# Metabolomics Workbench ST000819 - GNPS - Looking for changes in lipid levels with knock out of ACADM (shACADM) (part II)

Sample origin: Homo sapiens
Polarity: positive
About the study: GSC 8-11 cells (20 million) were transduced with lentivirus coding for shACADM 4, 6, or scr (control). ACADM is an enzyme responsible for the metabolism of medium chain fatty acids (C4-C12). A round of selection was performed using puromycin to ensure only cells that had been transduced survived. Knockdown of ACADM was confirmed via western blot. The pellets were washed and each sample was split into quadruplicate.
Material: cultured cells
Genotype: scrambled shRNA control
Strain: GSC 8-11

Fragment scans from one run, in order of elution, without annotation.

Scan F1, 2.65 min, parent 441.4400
ProductMz|Int.
59.065|4
88.076|4
88.113|76
321.201|2
321.223|4
336.322|3
354.331|7
381.241|7
383.301|14
424.244|2
441.442|100

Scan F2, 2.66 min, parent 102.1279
ProductMz|Int.
58.069|8
60.048|60
60.085|17
61.069|2
72.083|2
74.100|7
84.084|3
102.130|100

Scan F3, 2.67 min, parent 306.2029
ProductMz|Int.
67.058|4
77.038|4
81.073|5
88.115|26
93.068|9
95.089|9
107.068|4
113.057|7
135.122|15
149.131|4
185.994|7
205.100|10
227.192|6
229.197|4
246.124|6
247.167|4
260.194|27
264.211|6
271.172|8
289.250|26
289.272|6
306.201|100

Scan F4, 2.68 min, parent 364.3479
ProductMz|Int.
57.076|3
69.075|3
81.067|3
88.113|3
89.061|13
97.106|3
133.085|9
151.096|35
237.224|3
281.147|4
281.192|3
285.280|4
304.180|4
329.198|5
329.252|13
329.331|10
347.315|100

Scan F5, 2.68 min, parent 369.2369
ProductMz|Int.
59.064|4
83.087|1
84.079|1
88.078|3
88.113|17
101.110|1
137.096|2
221.004|2
295.192|23
309.115|3
309.209|8
352.159|3
352.327|3
369.238|100

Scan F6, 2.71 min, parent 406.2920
ProductMz|Int.
81.018|8
150.085|6
221.172|12
222.141|4
236.161|4
248.159|7
250.175|100
261.181|5
261.205|7
262.180|10
276.188|6
277.086|4
306.209|10
323.198|4
360.275|8
371.282|3
388.224|4
388.365|3
389.268|6
389.305|18
406.293|68

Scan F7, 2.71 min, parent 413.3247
ProductMz|Int.
59.063|14
60.064|1
60.072|1
101.111|1
132.139|6
132.151|1
171.007|1
175.047|9
279.214|1
301.142|10
339.285|3
395.269|2
413.323|100

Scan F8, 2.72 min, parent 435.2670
ProductMz|Int.
88.110|4
104.993|9
154.122|12
171.148|6
301.209|9
352.222|3
353.265|100
375.249|20
400.341|4
435.269|41

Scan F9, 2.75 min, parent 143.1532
ProductMz|Int.
59.064|13
60.048|2
60.084|1
61.069|1
83.083|1
84.082|10
101.108|15
102.093|10
125.054|1
125.111|1
143.154|100

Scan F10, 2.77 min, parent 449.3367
ProductMz|Int.
59.063|37
88.113|3
102.131|1
238.942|1
283.139|2
283.167|2
290.173|2
295.320|3
342.997|3
368.349|2
414.353|2
449.337|100

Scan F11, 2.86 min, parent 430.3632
ProductMz|Int.
59.063|22
88.113|15
115.066|3
118.122|2
165.095|3
171.073|2
185.150|4
310.172|2
311.295|6
357.223|3
367.320|2
370.233|2
384.329|3
385.330|5
386.235|2
395.287|11
395.333|3
412.273|2
412.341|6
413.334|17
413.364|2
430.366|100

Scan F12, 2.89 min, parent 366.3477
ProductMz|Int.
59.063|100
84.081|4
88.113|20
201.047|7
223.071|3
223.108|8
279.093|60
282.173|8
349.245|6
349.291|6
366.344|81

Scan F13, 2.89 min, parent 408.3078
ProductMz|Int.
81.020|12
94.027|5
136.073|3
150.088|5
164.104|6
178.119|7
192.135|6
206.150|10
220.166|7
221.174|64
222.182|6
248.161|5
249.170|4
250.177|100
266.171|40
278.208|3
362.302|24
406.291|24
408.307|78

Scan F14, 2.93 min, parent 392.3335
ProductMz|Int.
134.115|4
148.129|4
149.023|31
150.026|15
162.149|3
167.032|5
176.162|5
190.177|7
204.194|26
205.202|16
206.206|8
232.188|8
233.199|6
234.204|100
250.198|25
262.236|4
280.159|5
346.331|9
390.307|6
392.330|27

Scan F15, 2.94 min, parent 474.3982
ProductMz|Int.
88.076|5
88.113|100
89.117|25

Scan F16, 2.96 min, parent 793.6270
ProductMz|Int.
220.165|3
221.174|32
222.181|4
250.176|31
266.171|15
362.301|14
406.291|12
408.306|100
793.623|39

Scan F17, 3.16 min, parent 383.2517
ProductMz|Int.
309.214|6
323.225|100
341.237|4
366.341|3
383.252|41

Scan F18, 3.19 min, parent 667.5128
ProductMz|Int.
282.143|1
282.213|1
309.209|18
317.287|1
323.226|12
334.308|4
341.241|1
351.041|2
352.042|1
353.228|1
383.247|6
408.093|1
409.112|2
413.265|1
525.297|1
552.515|2
563.252|1
607.495|13
611.276|3
665.408|2
667.517|100

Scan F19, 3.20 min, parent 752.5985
ProductMz|Int.
88.113|60
220.165|3
221.174|32
222.184|3
250.178|23
266.172|10
294.166|4
362.305|11
408.307|100
690.503|6
752.596|9

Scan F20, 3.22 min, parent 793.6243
ProductMz|Int.
220.166|8
221.175|53
222.182|5
249.169|5
250.177|42
266.172|20
294.167|5
362.303|22
408.308|100
793.624|56

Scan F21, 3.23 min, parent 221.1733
ProductMz|Int.
57.074|20
62.984|21
83.002|18
94.024|19
101.008|13
101.973|20
102.016|7
104.997|13
119.090|14
135.078|8
137.093|31
143.054|90
145.064|8
161.027|33
161.094|100
175.151|35
179.084|44
179.105|18
193.161|18
203.103|47
221.173|73

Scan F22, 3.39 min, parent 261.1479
ProductMz|Int.
59.061|5
98.977|100
99.980|22
140.004|21
141.001|20
144.158|5
158.993|6
159.002|38
159.028|18
159.035|8
159.118|7
160.002|30
160.034|16
177.083|7
201.025|7
201.062|31
220.061|4
226.131|8
226.151|6
226.185|8
243.121|6
244.193|10

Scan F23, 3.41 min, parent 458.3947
ProductMz|Int.
59.063|27
59.092|2
88.113|20
97.103|2
132.137|8
173.045|2
181.045|2
249.156|4
285.168|8
323.226|20
324.218|10
324.236|16
398.282|22
398.305|7
423.367|5
441.326|5
441.366|2
458.398|100

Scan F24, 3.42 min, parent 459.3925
ProductMz|Int.
59.063|37
69.046|5
74.092|1
74.101|4
88.110|2
123.113|1
132.138|1
150.105|2
325.236|1
399.208|2
399.290|7
442.314|4
459.397|100

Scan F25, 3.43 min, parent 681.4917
ProductMz|Int.
133.086|3
177.109|2
265.163|1
291.198|2
341.317|2
413.274|3
440.209|1
495.259|4
496.274|4
496.406|1
551.319|2
552.302|2
552.344|3
608.399|6
621.390|2
645.297|2
650.949|2
664.451|21
664.492|1
672.984|11
679.316|4
681.490|100

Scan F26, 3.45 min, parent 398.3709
ProductMz|Int.
59.063|24
83.085|3
88.079|12
88.113|100
89.116|23
240.238|5
310.299|7
310.310|4
317.320|9
324.229|3
332.293|4
335.327|16
339.201|8
352.358|50
363.336|6
380.332|3
381.246|3
381.268|5
381.364|8

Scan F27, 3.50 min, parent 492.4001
ProductMz|Int.
102.128|100
149.026|12
167.036|5
251.043|17
307.109|28
325.231|5
332.291|14
363.167|66
388.242|15
391.274|4
419.234|64
430.258|40
439.257|5
448.267|8
448.287|10
475.295|95
475.325|9
492.398|63

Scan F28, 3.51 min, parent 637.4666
ProductMz|Int.
89.062|2
97.100|1
133.084|2
177.113|4
251.174|3
294.293|3
310.307|12
310.326|4
311.311|17
327.075|12
328.075|18
328.314|1
328.335|3
555.232|9
575.184|4
577.330|5
577.390|1
620.527|2
620.619|28
628.948|12
628.966|2
637.461|100

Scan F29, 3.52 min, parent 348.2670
ProductMz|Int.
95.087|2
98.985|5
113.059|6
152.039|1
154.125|1
174.985|1
176.986|2
194.080|2
239.236|4
252.994|4
257.248|1
313.235|2
313.252|1
313.277|11
331.002|10
331.163|1
331.186|2
331.227|4
331.266|4
331.285|11
346.233|4
348.262|100

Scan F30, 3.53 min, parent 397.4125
ProductMz|Int.
88.077|6
88.114|100
173.040|3
397.415|25

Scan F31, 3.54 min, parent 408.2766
ProductMz|Int.
71.088|4
113.133|4
149.023|100
167.034|19
250.180|3
261.148|4
279.159|14
346.242|6
348.257|47
391.284|79
408.278|75

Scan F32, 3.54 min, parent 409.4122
ProductMz|Int.
83.089|4
98.981|4
100.113|57
149.023|100
150.027|53
167.032|13
168.036|7
250.173|6
280.162|11
347.250|6
348.256|12
349.260|54
392.288|72
409.413|44

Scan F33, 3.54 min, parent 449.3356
ProductMz|Int.
59.064|59
165.090|2
348.253|6
408.275|12
413.371|2
431.383|5
449.336|100

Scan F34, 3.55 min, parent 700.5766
ProductMz|Int.
113.132|4
149.024|23
167.033|9
261.148|4
279.159|11
391.284|100
700.584|4

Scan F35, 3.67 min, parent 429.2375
ProductMz|Int.
59.059|1
59.065|2
88.111|4
165.093|4
244.966|1
253.194|1
322.194|1
383.327|3
383.335|6
429.240|100

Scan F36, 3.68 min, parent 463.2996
ProductMz|Int.
73.078|3
104.994|6
329.243|4
381.296|100
403.286|25
421.261|5
445.361|10
463.298|68

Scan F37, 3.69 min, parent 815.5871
ProductMz|Int.
184.064|2
323.222|11
397.260|8
413.280|2
414.268|2
415.278|4
457.282|60
475.283|2
630.539|3
663.520|11
681.534|8
755.571|21
815.592|100

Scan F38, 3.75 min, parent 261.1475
ProductMz|Int.
98.977|100
99.981|22
117.069|5
139.007|5
140.003|35
141.009|28
158.998|9
159.033|23
160.001|9
160.036|57
190.165|4
201.023|6
201.062|9
219.009|9
220.026|4
226.143|9
243.116|5
243.135|9
243.202|12
244.158|4

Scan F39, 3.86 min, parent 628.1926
ProductMz|Int.
207.031|5
223.063|21
241.073|4
266.998|16
281.051|15
297.084|8
341.018|15
355.070|82
371.100|100
429.089|13
445.121|28
593.155|8
611.165|5
628.192|82

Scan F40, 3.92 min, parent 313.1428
ProductMz|Int.
59.063|4
91.055|69
149.023|100
205.084|36
239.069|4
253.124|3
278.221|3
295.185|5
296.169|4
296.231|11
313.143|54

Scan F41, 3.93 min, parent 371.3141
ProductMz|Int.
59.064|100
71.089|7
88.113|21
101.064|10
111.045|18
129.054|78
147.064|32
199.119|11
241.184|8
259.196|15
268.265|10
284.156|17
310.309|10
325.322|8
329.177|8
330.330|21
336.329|29
337.322|10
354.201|8
354.283|27
354.342|46
354.358|9

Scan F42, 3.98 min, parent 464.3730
ProductMz|Int.
74.097|66
355.063|3
429.370|6
446.372|17
464.375|100

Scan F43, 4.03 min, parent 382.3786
ProductMz|Int.
59.063|100
88.114|10
322.199|3
324.326|4
347.255|3
364.326|3
365.260|4
382.380|76

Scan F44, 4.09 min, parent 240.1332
ProductMz|Int.
84.082|5
85.038|20
85.046|12
127.085|63
139.089|5
149.020|13
157.099|11
157.979|5
158.015|6
164.075|4
177.053|6
177.063|4
180.979|14
181.097|4
195.123|14
198.084|5
198.129|6
198.161|17
223.111|15
223.124|14
223.157|8
240.132|100

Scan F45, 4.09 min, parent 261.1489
ProductMz|Int.
88.110|6
98.974|100
99.975|4
99.982|5
140.007|27
140.997|20
141.008|4
141.040|4
158.990|26
159.033|38
159.999|16
160.035|33
178.060|7
200.058|7
201.023|11
201.052|17
201.102|5
220.058|5
244.124|31

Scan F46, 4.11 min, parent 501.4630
ProductMz|Int.
88.079|4
88.113|67
111.091|2
413.268|3
483.387|4
501.462|100

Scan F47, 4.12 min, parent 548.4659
ProductMz|Int.
88.113|32
270.317|12
315.214|3
394.396|2
465.279|2
468.399|1
489.250|5
505.356|2
513.414|5
531.310|7
531.353|3
548.465|100

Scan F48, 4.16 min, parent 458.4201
ProductMz|Int.
59.068|6
88.073|4
88.114|71
132.138|5
155.034|4
315.183|5
351.332|5
351.348|9
357.268|6
398.294|17
398.319|4
398.349|4
441.294|5
441.336|8
458.413|100

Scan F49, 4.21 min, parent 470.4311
ProductMz|Int.
59.063|13
59.073|3
88.114|10
100.112|3
228.230|5
249.172|4
285.176|5
351.259|9
369.351|9
410.296|6
412.224|4
412.431|4
435.267|13
435.318|3
435.368|3
435.427|4
452.371|4
453.277|6
453.312|3
453.349|9
453.372|11
470.427|100

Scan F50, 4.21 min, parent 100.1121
ProductMz|Int.
54.991|4
55.057|97
58.034|7
58.070|11
59.055|11
59.075|8
83.088|84
85.042|6
100.114|100

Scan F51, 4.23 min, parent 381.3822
ProductMz|Int.
88.113|40
102.133|25
125.044|10
127.079|26
172.940|20
195.087|16
195.120|29
214.988|13
260.944|15
260.959|37
280.095|10
280.158|10
280.196|10
282.286|19
306.210|15
321.214|10
321.294|15
336.314|37
351.374|5
364.191|5
364.322|100
364.365|18

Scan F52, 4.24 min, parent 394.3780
ProductMz|Int.
59.064|76
149.023|13
150.026|18
151.028|17
152.032|12
169.041|2
195.121|20
282.176|4
359.297|10
376.290|5
377.328|20
394.377|100

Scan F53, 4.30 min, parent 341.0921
ProductMz|Int.
59.064|2
102.093|5
142.081|2
144.104|2
152.061|7
165.069|1
166.083|3
168.058|1
175.016|1
228.086|8
229.041|10
251.053|2
254.141|2
281.047|2
324.212|7
341.094|100

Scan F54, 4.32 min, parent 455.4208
ProductMz|Int.
88.077|17
88.113|100
413.262|12
414.270|69

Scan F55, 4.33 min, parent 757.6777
ProductMz|Int.
360.324|22
390.334|100
757.675|17

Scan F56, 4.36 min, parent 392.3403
ProductMz|Int.
71.087|4
149.023|100
150.026|50
167.034|12
168.038|7
279.158|4
280.164|10
362.331|7
392.336|14

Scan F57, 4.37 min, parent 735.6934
ProductMz|Int.
184.071|15
185.076|15
285.168|14
312.250|5
314.279|13
350.336|100
368.349|10
396.401|11
397.291|84
397.403|11
398.299|86
398.407|29
424.269|8
519.435|28
546.465|18
576.514|7
682.463|14
687.652|25
687.678|46
717.658|15
717.688|44
718.492|7

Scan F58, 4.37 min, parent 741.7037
ProductMz|Int.
59.059|14
344.353|89
350.343|97
351.346|17
374.347|100
423.076|37
431.204|9
431.225|9
681.328|23
682.162|35
724.516|24
741.714|49

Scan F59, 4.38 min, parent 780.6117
ProductMz|Int.
100.113|15
360.322|57
361.327|42
361.355|7
390.329|17
413.268|100
425.339|8
442.321|23
442.344|13
443.328|71
621.472|9
621.499|6
762.527|32
780.602|31
780.620|10

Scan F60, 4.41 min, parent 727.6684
ProductMz|Int.
360.323|44
390.332|100
